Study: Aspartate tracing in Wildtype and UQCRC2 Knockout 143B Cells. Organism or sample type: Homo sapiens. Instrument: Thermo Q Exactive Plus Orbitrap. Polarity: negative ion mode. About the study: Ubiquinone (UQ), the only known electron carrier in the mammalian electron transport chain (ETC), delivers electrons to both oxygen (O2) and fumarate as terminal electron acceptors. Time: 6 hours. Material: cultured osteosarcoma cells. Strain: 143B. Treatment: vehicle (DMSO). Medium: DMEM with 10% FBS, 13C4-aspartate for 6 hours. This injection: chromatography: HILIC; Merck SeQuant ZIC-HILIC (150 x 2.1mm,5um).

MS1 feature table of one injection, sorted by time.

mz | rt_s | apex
644.599 | 90 | 8.8e4
618.582 | 90 | 4.5e4
353.200 | 90 | 4.4e4
698.486 | 90 | 4.0e4
572.481 | 90 | 3.9e4
647.617 | 90 | 3.0e4
750.545 | 91 | 2.1e5
894.586 | 91 | 1.5e5
716.524 | 91 | 1.3e5
749.532 | 91 | 1.1e5
776.559 | 91 | 8.6e4
832.571 | 91 | 8.5e4
826.561 | 91 | 8.3e4
125.899 | 91 | 5.9e4
735.530 | 91 | 4.1e4
109.028 | 91 | 3.7e4
134.046 | 91 | 3.3e4
88.062 | 91 | 3.0e4
331.264 | 91 | 2.9e4
762.546 | 91 | 2.9e4
156.110 | 91 | 2.8e4
671.465 | 91 | 1.4e5
645.450 | 91 | 1.2e5
410.237 | 91 | 3.7e4
619.434 | 91 | 3.0e4
397.226 | 91 | 2.7e4
509.288 | 91 | 2.7e4
391.225 | 91 | 2.4e4
828.576 | 92 | 2.1e5
742.540 | 92 | 1.9e5
854.592 | 92 | 1.4e5
896.601 | 92 | 9.9e4
157.115 | 92 | 8.1e4
807.559 | 92 | 7.3e4
728.523 | 92 | 5.5e4
730.539 | 92 | 4.8e4
328.183 | 92 | 3.9e4
149.008 | 92 | 3.8e4
313.078 | 92 | 3.0e4
186.157 | 92 | 2.7e4
90.952 | 92 | 2.7e4
646.614 | 93 | 6.0e4
299.158 | 93 | 3.4e4
417.240 | 93 | 3.1e4
321.174 | 93 | 3.0e4
697.481 | 94 | 6.5e4
126.055 | 94 | 4.0e4
297.046 | 94 | 2.9e4
223.028 | 94 | 1.1e5
323.168 | 94 | 5.6e4
311.187 | 94 | 2.5e4
325.200 | 94 | 2.3e4
804.576 | 95 | 1.9e5
107.035 | 95 | 1.6e5
871.590 | 95 | 1.5e5
279.163 | 95 | 9.7e4
266.151 | 95 | 9.2e4
830.591 | 95 | 8.7e4
120.055 | 95 | 5.5e4
880.607 | 95 | 5.0e4
111.019 | 95 | 4.5e4
94.067 | 95 | 3.5e4
492.345 | 95 | 3.1e4
267.143 | 95 | 2.8e4
616.470 | 96 | 1.7e5
445.272 | 96 | 8.8e4
309.174 | 96 | 7.0e4
642.486 | 96 | 4.6e4
337.184 | 96 | 3.7e4
363.230 | 96 | 2.9e4
404.256 | 96 | 2.8e4
614.455 | 96 | 2.5e4
699.497 | 97 | 1.6e5
778.560 | 97 | 1.3e5
674.484 | 97 | 1.1e5
743.543 | 97 | 1.0e5
91.176 | 97 | 8.9e4
327.190 | 97 | 8.0e4
758.570 | 97 | 6.8e4
283.137 | 97 | 5.8e4
717.527 | 97 | 5.6e4
325.157 | 97 | 3.6e4
882.621 | 97 | 3.5e4
215.128 | 97 | 2.8e4
239.059 | 97 | 9.8e4
524.299 | 97 | 5.3e4
293.142 | 97 | 2.6e4
420.260 | 97 | 2.5e4
806.555 | 98 | 1.4e5
751.549 | 98 | 8.8e4
805.579 | 98 | 8.2e4
309.153 | 98 | 6.0e4
85.998 | 98 | 4.1e4
211.170 | 98 | 3.9e4
91.288 | 98 | 3.9e4
283.110 | 98 | 2.9e4
341.187 | 98 | 3.5e4
647.465 | 98 | 3.5e4
618.486 | 98 | 3.3e4
405.277 | 98 | 2.9e4
388.155 | 98 | 2.8e4
419.256 | 100 | 1.1e5
744.555 | 100 | 1.1e5
856.607 | 100 | 9.9e4
765.573 | 100 | 9.7e4
872.600 | 100 | 9.3e4
700.501 | 100 | 8.1e4
157.115 | 100 | 7.8e4
283.146 | 100 | 4.9e4
835.589 | 100 | 4.0e4
307.158 | 100 | 3.0e4
128.070 | 100 | 2.4e4
807.595 | 101 | 1.5e5
91.176 | 101 | 9.3e4
249.153 | 101 | 9.0e4
277.144 | 101 | 8.5e4
295.137 | 101 | 5.7e4
221.154 | 101 | 5.3e4
781.579 | 101 | 5.3e4
299.259 | 101 | 4.4e4
780.540 | 101 | 4.1e4
725.512 | 101 | 4.0e4
759.573 | 101 | 3.7e4
255.250 | 101 | 3.6e4
157.131 | 101 | 3.1e4
281.121 | 101 | 3.1e4
294.179 | 101 | 2.9e4
761.545 | 101 | 2.8e4
251.201 | 101 | 2.7e4
102.063 | 101 | 2.7e4
311.150 | 101 | 5.5e4
480.309 | 101 | 3.4e4
414.213 | 101 | 2.4e4
255.106 | 101 | 2.4e4
834.586 | 103 | 9.9e4
225.185 | 103 | 7.1e4
248.079 | 103 | 6.5e4
832.606 | 103 | 6.1e4
207.138 | 103 | 5.6e4
745.558 | 103 | 5.3e4
898.616 | 103 | 4.3e4
214.189 | 103 | 4.1e4
241.144 | 103 | 3.8e4
437.267 | 103 | 3.5e4
100.039 | 103 | 3.4e4
224.027 | 103 | 2.5e4
111.080 | 103 | 2.4e4
268.068 | 103 | 8.2e4
285.134 | 103 | 4.8e4
685.517 | 103 | 3.4e4
111.007 | 104 | 4.0e4
99.924 | 104 | 3.4e4
112.039 | 104 | 3.4e4
311.222 | 104 | 3.2e4
235.137 | 104 | 2.7e4
270.142 | 104 | 8.2e4
582.341 | 104 | 6.0e4
362.145 | 104 | 4.1e4
255.124 | 104 | 3.7e4
464.314 | 104 | 2.4e4
584.357 | 105 | 6.8e4
823.581 | 105 | 6.7e4
195.138 | 105 | 5.4e4
285.207 | 105 | 4.9e4
283.191 | 105 | 4.3e4
522.283 | 105 | 3.7e4
165.018 | 105 | 3.5e4
313.238 | 105 | 3.0e4
263.141 | 105 | 2.7e4
271.228 | 106 | 1.1e5
556.325 | 106 | 9.7e4
659.502 | 106 | 4.5e4
253.123 | 106 | 3.5e4
600.323 | 106 | 3.2e4
255.160 | 106 | 2.7e4
780.575 | 107 | 1.1e5
208.101 | 107 | 8.7e4
283.251 | 107 | 3.8e4
116.933 | 107 | 2.9e4
378.167 | 107 | 2.9e4
235.133 | 107 | 2.8e4
365.117 | 107 | 2.6e4
124.050 | 107 | 2.5e4
435.251 | 107 | 4.1e4
599.320 | 108 | 8.7e4
409.236 | 108 | 5.1e4
116.053 | 108 | 4.9e4
243.196 | 108 | 4.9e4
186.157 | 108 | 4.0e4
95.979 | 108 | 3.9e4
162.957 | 108 | 3.8e4
239.128 | 108 | 3.2e4
353.048 | 109 | 4.6e4
209.154 | 110 | 2.0e5
253.144 | 110 | 2.0e5
211.133 | 110 | 1.1e5
125.899 | 110 | 4.8e4
874.618 | 110 | 4.4e4
833.611 | 110 | 3.6e4
241.071 | 110 | 3.1e4
156.138 | 110 | 3.0e4
240.143 | 110 | 3.0e4
871.655 | 110 | 2.7e4
197.081 | 110 | 2.6e4
257.139 | 110 | 2.6e4
162.892 | 110 | 2.5e4
329.190 | 110 | 6.2e4
597.304 | 110 | 3.3e4
271.155 | 110 | 2.5e4
849.605 | 111 | 1.3e5
249.149 | 111 | 5.3e4
156.110 | 111 | 3.4e4
98.948 | 111 | 2.9e4
137.034 | 111 | 2.8e4
257.060 | 111 | 2.4e4
157.128 | 113 | 8.8e4
220.101 | 113 | 8.1e4
273.134 | 113 | 5.5e4
808.601 | 113 | 4.5e4
149.096 | 113 | 3.5e4
97.064 | 113 | 3.1e4
105.033 | 113 | 2.6e4
365.139 | 114 | 5.7e4
287.222 | 114 | 5.7e4
112.039 | 114 | 4.1e4
99.080 | 114 | 3.0e4
141.018 | 114 | 3.0e4
183.065 | 114 | 2.5e4
852.575 | 114 | 2.5e4
229.144 | 114 | 2.5e4
873.670 | 116 | 9.0e4
157.115 | 116 | 8.9e4
74.006 | 116 | 8.1e4
117.033 | 116 | 6.4e4
149.008 | 116 | 6.0e4
177.091 | 116 | 5.1e4
171.059 | 116 | 5.1e4
91.029 | 116 | 5.0e4
92.024 | 116 | 3.7e4
153.054 | 116 | 3.7e4
136.890 | 116 | 3.5e4
158.060 | 116 | 3.5e4
223.133 | 116 | 3.4e4
270.117 | 116 | 3.3e4
667.190 | 116 | 3.0e4
99.019 | 116 | 2.7e4
215.164 | 116 | 2.5e4
139.112 | 116 | 2.4e4
157.058 | 116 | 2.4e4
386.182 | 116 | 2.4e4
144.110 | 117 | 1.9e5
116.070 | 117 | 1.6e5
225.149 | 117 | 5.4e4
335.087 | 117 | 5.4e4
125.899 | 117 | 4.4e4
136.039 | 117 | 4.2e4
396.087 | 117 | 2.9e4
221.081 | 117 | 2.7e4
885.549 | 117 | 2.7e4
195.102 | 117 | 2.7e4
95.049 | 117 | 2.6e4
157.129 | 118 | 8.9e4
343.131 | 118 | 4.0e4
165.091 | 118 | 3.8e4
139.039 | 118 | 2.8e4
221.104 | 118 | 2.6e4
358.187 | 119 | 3.3e4
163.075 | 120 | 5.6e4
307.112 | 120 | 4.8e4
834.623 | 120 | 3.4e4
237.134 | 120 | 3.3e4
180.991 | 120 | 3.2e4
197.807 | 120 | 3.2e4
121.065 | 120 | 3.0e4
115.002 | 120 | 2.7e4
198.113 | 120 | 2.5e4
391.285 | 121 | 1.2e5
874.673 | 121 | 6.7e4
215.128 | 121 | 4.7e4
201.149 | 121 | 2.4e4
255.102 | 122 | 2.7e4
125.899 | 123 | 4.1e4
156.138 | 123 | 2.4e4
392.288 | 123 | 3.9e4
187.006 | 124 | 5.3e4
208.097 | 124 | 3.0e4
157.117 | 126 | 6.3e4
875.681 | 126 | 2.6e4
122.060 | 126 | 2.6e4
108.020 | 127 | 6.4e4
125.899 | 127 | 3.7e4
102.063 | 127 | 3.3e4
229.107 | 127 | 2.7e4
112.998 | 127 | 2.4e4
228.160 | 127 | 4.6e4
255.114 | 129 | 7.8e4
431.228 | 129 | 4.4e4
105.033 | 129 | 4.0e4
291.145 | 129 | 3.9e4
390.170 | 129 | 3.9e4
215.110 | 129 | 3.6e4
109.028 | 129 | 3.6e4
97.064 | 129 | 2.8e4
116.933 | 129 | 2.5e4
277.181 | 129 | 2.3e4
238.127 | 130 | 1.1e5
199.769 | 130 | 3.9e4
179.070 | 130 | 3.4e4
301.121 | 130 | 3.2e4
186.157 | 130 | 3.0e4
175.096 | 130 | 2.9e4
458.203 | 130 | 2.6e4
187.107 | 130 | 2.6e4
84.950 | 130 | 2.4e4
269.103 | 130 | 2.3e4
300.181 | 130 | 1.0e5
229.940 | 130 | 3.8e4
227.092 | 130 | 2.6e4
98.948 | 132 | 8.1e4
85.998 | 132 | 7.0e4
143.914 | 132 | 6.2e4
215.092 | 132 | 6.0e4
214.144 | 132 | 4.3e4
165.055 | 132 | 4.2e4
149.060 | 132 | 3.8e4
120.044 | 132 | 3.6e4
152.070 | 132 | 3.6e4
184.097 | 132 | 3.4e4
385.209 | 132 | 3.3e4
149.008 | 132 | 3.3e4
417.213 | 132 | 3.2e4
315.181 | 132 | 3.0e4
124.050 | 132 | 2.5e4
289.119 | 132 | 2.5e4
314.172 | 132 | 3.2e4
260.114 | 132 | 2.9e4
293.150 | 132 | 2.9e4
261.134 | 133 | 4.8e4
125.899 | 133 | 4.2e4
134.035 | 133 | 3.8e4
243.123 | 133 | 3.1e4
400.197 | 133 | 2.8e4
183.065 | 133 | 2.7e4
111.080 | 133 | 2.7e4
199.060 | 133 | 2.4e4
170.081 | 134 | 4.9e4
99.080 | 134 | 2.7e4
170.100 | 134 | 2.3e4
90.932 | 136 | 4.6e4
111.007 | 136 | 4.2e4
99.924 | 136 | 3.9e4
234.872 | 136 | 3.2e4
136.890 | 136 | 3.1e4
94.992 | 136 | 2.9e4
201.076 | 136 | 2.8e4
131.089 | 136 | 2.7e4
215.959 | 137 | 1.2e5
114.935 | 137 | 5.9e4
139.006 | 137 | 5.4e4
123.080 | 137 | 5.0e4
152.034 | 137 | 3.2e4
229.071 | 137 | 2.5e4
157.135 | 137 | 2.3e4
107.035 | 139 | 1.5e5
132.055 | 139 | 1.1e5
157.115 | 139 | 8.6e4
123.055 | 139 | 5.1e4
275.104 | 139 | 4.1e4
162.892 | 139 | 3.7e4
105.044 | 139 | 3.3e4
93.030 | 139 | 3.1e4
237.871 | 139 | 2.9e4
240.870 | 140 | 5.0e4
108.020 | 140 | 4.1e4
198.006 | 140 | 3.9e4
212.005 | 140 | 3.1e4
172.097 | 140 | 3.0e4
126.091 | 140 | 2.8e4
150.001 | 142 | 6.8e4
102.063 | 142 | 2.7e4
79.956 | 142 | 2.6e4
97.064 | 142 | 2.5e4
157.057 | 142 | 2.4e4
135.009 | 145 | 1.2e5
136.001 | 145 | 6.8e4
121.065 | 145 | 3.0e4
120.055 | 146 | 6.3e4
118.040 | 146 | 3.7e4
82.040 | 146 | 2.9e4
283.251 | 146 | 2.3e4
241.119 | 148 | 6.2e4
137.023 | 148 | 5.9e4
114.935 | 148 | 4.9e4
108.020 | 148 | 4.6e4
197.968 | 148 | 2.6e4
201.149 | 148 | 2.4e4
180.032 | 149 | 1.3e5
169.833 | 149 | 3.0e4
201.076 | 149 | 2.7e4
157.115 | 151 | 8.6e4
